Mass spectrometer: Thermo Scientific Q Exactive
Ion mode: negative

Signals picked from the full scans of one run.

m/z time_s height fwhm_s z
151.018 796 1.3e5 16 -
245.114 798 2.3e5 15 -
165.040 798 2.1e5 28 -
280.028 798 1.9e5 13 -
398.123 798 1.8e5 15 -
260.062 798 1.4e5 16 -
234.062 798 1.4e5 7 -
301.129 798 1.3e5 16 1
203.028 799 9.9e5 10 -
304.134 799 4.0e5 9 -
292.016 799 2.1e5 13 -
237.109 799 1.9e5 10 -
119.048 799 1.8e5 16 -
334.063 799 1.2e5 11 -
200.054 800 9.3e5 16 1
100.040 800 3.0e5 20 -
176.009 800 2.6e5 11 -
374.094 800 1.8e5 13 -
231.087 800 1.3e5 16 -
125.900 800 1.3e5 11 -
118.009 801 7.3e5 10 -
119.976 801 5.2e5 27 -
201.071 801 2.1e5 27 -
114.936 801 2.0e5 43 -
115.921 801 1.4e5 18 -
302.045 802 3.9e5 16 1
115.040 804 8.0e5 37 1
132.868 804 4.3e5 9 -
273.052 804 3.9e5 8 1
145.050 804 3.8e5 11 -
148.991 804 2.6e5 7 -
116.928 804 2.3e5 32 -
207.081 804 2.0e5 7 -
134.865 804 1.9e5 10 -
359.125 804 1.5e5 9 -
224.803 804 1.2e5 9 -
202.072 805 4.5e5 8 -
231.098 805 4.2e5 9 1
308.098 805 2.1e5 16 1
166.034 805 1.2e5 10 -
141.070 805 1.2e5 34 -
123.902 806 4.4e5 33 -
136.891 806 1.8e5 63 -
207.073 806 1.6e5 12 -
125.900 806 1.5e5 9 -
118.092 807 6.0e5 9 -
273.034 807 1.6e5 6 -
171.066 807 1.4e5 24 -
225.017 807 1.2e5 8 -
170.046 809 6.5e5 8 1
286.102 809 1.7e5 7 -
100.077 809 1.7e5 7 -
316.140 809 1.7e5 11 -
286.124 809 1.5e5 9 -
230.039 809 1.3e5 8 -
175.061 809 1.3e5 18 -
251.052 809 1.2e5 6 -
256.082 810 8.7e5 8 1
259.057 810 2.5e5 15 -
138.970 810 2.1e5 7 -
302.124 810 1.8e5 8 -
275.113 810 1.4e5 11 -
168.103 810 1.4e5 8 -
250.992 811 5.7e5 7 -
99.009 811 3.2e5 10 -
336.050 811 2.8e5 10 -
74.004 811 2.2e5 19 -
86.025 811 2.2e5 33 -
79.957 811 1.7e5 25 -
122.975 811 1.5e5 25 -
189.088 811 1.3e5 11 -
193.065 811 1.3e5 8 -
218.067 811 1.2e5 7 -
288.109 813 9.1e5 9 1
347.103 813 6.4e5 10 1
231.062 813 4.6e5 7 -
174.040 813 4.6e5 9 -
92.975 813 3.5e5 72 -
191.019 813 2.5e5 33 -
355.018 813 2.3e5 6 -
290.124 813 2.1e5 11 -
135.030 813 2.1e5 25 -
208.057 813 1.9e5 7 -
156.030 813 1.7e5 7 -
85.029 813 1.7e5 11 -
167.043 813 1.6e5 9 -
251.003 813 1.3e5 6 -
145.007 814 7.3e5 8 -
367.056 814 6.0e5 8 -
227.065 814 5.5e5 10 1
313.113 814 4.7e5 6 1
130.998 814 3.6e5 11 -
177.040 814 3.4e5 10 -
471.082 814 3.1e5 7 1
103.040 814 2.8e5 19 -
291.131 814 2.6e5 8 -
457.070 814 2.3e5 8 -
324.050 814 1.6e5 9 -
260.070 814 1.5e5 8 -
167.011 814 1.3e5 10 -
156.027 814 1.3e5 10 -
555.977 815 7.0e5 7 1
146.059 815 4.1e5 5 -
258.073 815 2.2e5 9 -
116.035 815 1.8e5 25 -
261.073 815 1.4e5 7 -
107.025 815 1.3e5 7 -
109.040 815 1.2e5 20 -
71.013 817 6.0e5 4 -
72.993 817 5.3e5 6 -
249.055 817 4.3e5 9 -
808.117 817 4.0e5 9 -
125.035 817 2.7e5 10 -
229.012 817 2.0e5 6 -
314.097 817 1.9e5 7 -
205.071 817 1.7e5 9 -
113.024 817 1.6e5 31 -
260.058 817 1.5e5 7 -
383.114 817 1.4e5 13 -
286.050 817 1.3e5 14 -
101.072 818 3.2e5 11 -
438.082 818 2.7e5 9 -
459.085 818 1.6e5 6 -
145.117 819 7.8e5 12 -
236.988 819 6.9e5 14 -
394.135 819 5.0e5 9 -
262.093 819 4.0e5 10 -
382.100 819 3.4e5 9 -
635.143 819 3.3e5 9 1
279.034 819 2.9e5 14 -
74.045 819 2.8e5 20 -
199.055 819 2.4e5 11 -
280.013 819 2.3e5 9 -
611.144 819 2.2e5 10 -
235.991 819 1.8e5 12 -
595.203 819 1.8e5 9 -
307.253 819 1.6e5 9 -
210.088 819 1.6e5 11 -
96.969 819 1.5e5 84 -
335.041 819 1.4e5 6 -
386.033 821 9.5e5 9 1
267.072 821 3.0e5 9 -
104.069 821 3.0e5 7 -
245.046 821 2.8e5 9 -
102.088 821 2.6e5 6 -
254.078 821 2.4e5 9 -
128.081 821 2.4e5 9 -
228.099 821 1.6e5 9 -
160.007 821 1.6e5 7 -
455.097 821 1.5e5 9 -
386.969 821 1.4e5 6 -
143.045 821 1.2e5 11 -
308.992 822 1.0e6 8 1
147.043 822 8.1e5 8 -
72.993 822 7.0e5 6 -
136.024 822 6.4e5 14 1
168.027 822 5.8e5 11 -
288.066 822 5.1e5 9 -
293.099 822 3.5e5 8 -
315.081 822 3.3e5 9 -
228.049 822 3.3e5 11 -
129.067 822 2.6e5 8 -
130.051 822 2.5e5 17 -
171.102 822 1.8e5 6 -
475.111 822 1.6e5 9 -
228.036 822 1.6e5 9 -
290.981 822 1.6e5 8 -
106.039 822 1.6e5 17 -
131.046 822 1.5e5 12 -
289.177 822 1.5e5 6 -
226.102 822 1.2e5 62 -
134.066 822 1.1e5 11 -
306.252 824 8.8e5 11 -
275.022 824 7.2e5 9 -
403.148 824 6.2e5 8 -
521.131 824 5.5e5 8 -
563.178 824 3.9e5 7 -
104.001 824 3.4e5 16 -
276.108 824 2.5e5 13 -
337.057 824 2.4e5 10 -
766.107 824 2.3e5 8 -
274.025 824 2.2e5 8 -
102.023 824 2.1e5 10 -
186.038 824 1.7e5 10 -
246.098 824 1.6e5 7 -
331.055 826 3.4e5 7 -
491.085 826 2.9e5 7 -
361.138 826 2.5e5 10 -
88.988 826 2.4e5 7 -
292.072 826 1.7e5 8 -
399.045 826 1.4e5 7 -
440.132 827 9.7e5 8 1
142.051 827 3.9e5 10 -
289.044 827 2.9e5 7 -
132.078 827 1.2e5 8 -
184.001 829 8.4e5 11 -
244.022 829 5.3e5 11 -
414.093 829 3.6e5 8 -
145.050 829 2.1e5 10 -
114.019 829 1.6e5 15 -
88.004 829 1.4e5 10 -
312.025 831 9.6e5 8 -
198.017 831 8.7e5 10 -
72.009 831 8.2e5 15 -
281.978 831 7.8e5 13 1
120.012 831 6.1e5 6 -
115.040 831 5.8e5 43 -
353.077 831 3.0e5 8 -
203.067 831 2.6e5 8 -
336.050 831 2.1e5 8 -
116.035 831 2.1e5 14 -
180.078 831 1.8e5 8 -
456.163 831 1.8e5 6 -
401.528 831 1.7e5 10 -
136.088 831 1.6e5 6 -
258.038 831 1.4e5 8 -
131.981 831 1.4e5 10 -
335.065 831 1.2e5 8 -
288.059 831 1.2e5 11 -
304.115 832 9.5e5 11 1
359.043 832 9.2e5 10 -
247.033 832 6.4e5 6 -
112.937 832 6.1e5 6 -
281.107 832 6.0e5 21 -
224.165 832 4.9e5 22 -
243.038 832 4.4e5 16 -
230.007 832 3.7e5 11 -
154.122 832 2.7e5 6 -
295.994 832 2.7e5 8 -
410.002 832 2.6e5 8 -
261.049 832 2.6e5 8 -
247.093 832 2.5e5 10 -
297.060 832 2.5e5 8 -
154.001 832 2.4e5 8 -
169.986 832 2.3e5 16 -
204.986 832 2.3e5 8 -
145.098 832 1.6e5 8 -
94.972 832 1.3e5 26 -
272.065 834 5.3e5 10 -
381.988 834 5.2e5 18 1
342.070 834 3.6e5 11 -
442.009 834 3.6e5 16 -
370.042 834 2.5e5 8 -
263.097 834 2.5e5 18 -
337.945 834 2.3e5 13 -
97.977 834 2.1e5 8 -
379.144 834 2.1e5 6 -
352.212 834 1.4e5 29 -
134.943 835 6.3e5 15 -
302.533 835 4.6e5 11 2
110.985 835 4.3e5 15 -
365.940 835 4.2e5 11 -
172.001 835 4.1e5 15 -
397.966 835 3.5e5 11 -
742.006 835 3.2e5 8 -
78.959 835 3.2e5 21 -
479.965 835 3.1e5 11 -
457.020 835 2.9e5 10 -
779.962 835 2.4e5 8 -
299.989 835 2.4e5 11 -
289.995 835 2.0e5 13 -
299.002 835 2.0e5 16 -
379.955 835 2.0e5 13 -
612.094 835 1.7e5 6 -
463.916 835 1.6e5 11 -
440.048 835 1.3e5 10 -
681.985 835 1.2e5 7 -
577.941 835 1.2e5 11 -
435.921 835 1.2e5 10 -
216.028 837 9.6e5 11 -
252.039 837 7.7e5 12 -
354.925 837 6.2e5 13 -
648.852 837 6.0e5 12 -
137.996 837 5.5e5 18 -
159.965 837 4.5e5 13 -
143.970 837 3.6e5 16 -
256.947 837 3.5e5 15 -
444.032 837 3.3e5 13 -
688.813 837 3.0e5 8 -
604.864 837 2.7e5 10 -
784.787 837 2.6e5 8 -
159.051 837 2.2e5 13 -
208.962 837 2.2e5 10 -
492.835 837 2.1e5 11 -
328.900 837 1.9e5 12 -
448.846 837 1.9e5 10 -
338.929 837 1.7e5 8 -
76.039 837 1.7e5 25 -
495.943 837 1.7e5 10 -
454.918 837 1.6e5 8 -
301.947 837 1.6e5 13 -
158.056 837 1.5e5 10 -
590.811 837 1.5e5 10 -
744.851 837 1.4e5 7 -
366.924 837 1.4e5 10 -
216.994 837 1.2e5 10 -
412.907 837 1.2e5 8 -
219.006 837 1.2e5 11 -
172.985 837 1.2e5 10 -
550.877 839 9.2e5 10 1
588.833 839 7.8e5 10 1
686.811 839 6.7e5 10 -
646.875 839 5.0e5 8 -
454.899 839 3.5e5 12 -
356.940 839 3.0e5 10 -
184.092 839 2.9e5 25 -
350.869 839 2.8e5 15 -
650.853 839 2.3e5 10 -
786.785 839 1.6e5 7 -
352.733 839 1.4e5 10 -
542.009 839 1.3e5 8 -
196.001 839 1.3e5 8 -
350.016 839 1.2e5 8 -
346.055 840 9.9e5 15 -
430.844 840 7.6e5 8 -
526.823 840 7.1e5 7 -
212.957 840 5.7e5 15 -
96.989 840 4.5e5 8 -
484.813 840 4.1e5 8 -
268.947 840 3.8e5 16 -
624.800 840 3.7e5 7 -
468.781 840 3.7e5 7 -
386.836 840 3.6e5 8 -
528.821 840 3.3e5 7 -
613.139 840 3.1e5 8 -
252.892 840 3.0e5 15 -
79.957 840 2.7e5 15 -
394.859 840 2.2e5 11 -
582.790 840 2.2e5 7 -
356.922 840 1.9e5 10 -
189.051 840 1.7e5 7 -
341.109 840 1.6e5 13 -
160.949 840 1.6e5 13 -
432.558 840 1.5e5 10 -
228.064 840 1.4e5 15 -
651.095 840 1.4e5 8 -
192.957 840 1.4e5 19 -
535.036 840 1.4e5 6 -
104.054 840 1.3e5 42 -
454.880 840 1.2e5 7 -
688.787 840 1.2e5 8 -
308.795 842 7.3e5 6 -
232.884 842 6.3e5 6 -
98.964 842 5.8e5 8 -
97.959 842 5.2e5 6 -
134.916 842 4.6e5 6 -
174.016 842 4.1e5 10 -
234.891 842 3.8e5 8 -
270.839 842 2.9e5 6 -
288.859 842 2.3e5 7 -
401.130 842 1.4e5 13 -
171.006 844 6.9e5 11 -
700.980 844 4.1e5 6 -
798.031 844 3.6e5 6 -
274.177 844 2.8e5 11 -
137.035 844 2.3e5 21 -
268.983 844 1.3e5 6 -
168.066 844 1.2e5 24 -
609.023 845 7.0e5 8 -
300.049 845 6.1e5 8 -
392.017 845 5.4e5 6 -
578.009 845 5.0e5 6 -
252.485 845 4.9e5 8 -
196.074 845 4.7e5 9 -
110.072 845 3.8e5 11 -
568.057 845 3.7e5 8 -
120.012 845 3.5e5 9 -
858.055 845 3.2e5 8 -
700.057 845 2.6e5 6 -
155.059 845 2.4e5 9 -
570.063 845 2.2e5 6 -
505.978 845 2.0e5 6 -
99.926 845 1.7e5 10 -
119.976 845 1.4e5 8 -
126.905 847 9.7e5 11 -
158.939 847 9.6e5 8 -
323.028 847 9.0e5 9 -
392.937 847 7.7e5 6 -
93.046 847 7.6e5 9 -
434.947 847 7.6e5 8 -
178.963 847 6.0e5 9 -
216.919 847 5.6e5 6 -
314.896 847 5.5e5 8 -
375.038 847 4.5e5 6 1
376.022 847 4.2e5 6 -
376.906 847 4.2e5 6 -
304.061 847 3.3e5 8 -
298.114 847 3.0e5 6 -
239.016 847 2.8e5 9 -
96.976 847 2.5e5 6 -
242.070 847 2.4e5 6 -
474.882 847 2.3e5 5 -
490.914 847 2.2e5 5 -
179.131 847 1.8e5 8 -
256.086 847 1.5e5 11 -
115.920 847 1.4e5 6 -
239.197 847 1.4e5 6 -
124.007 847 1.2e5 9 -
196.983 848 8.1e5 9 -
284.098 848 7.4e5 6 -
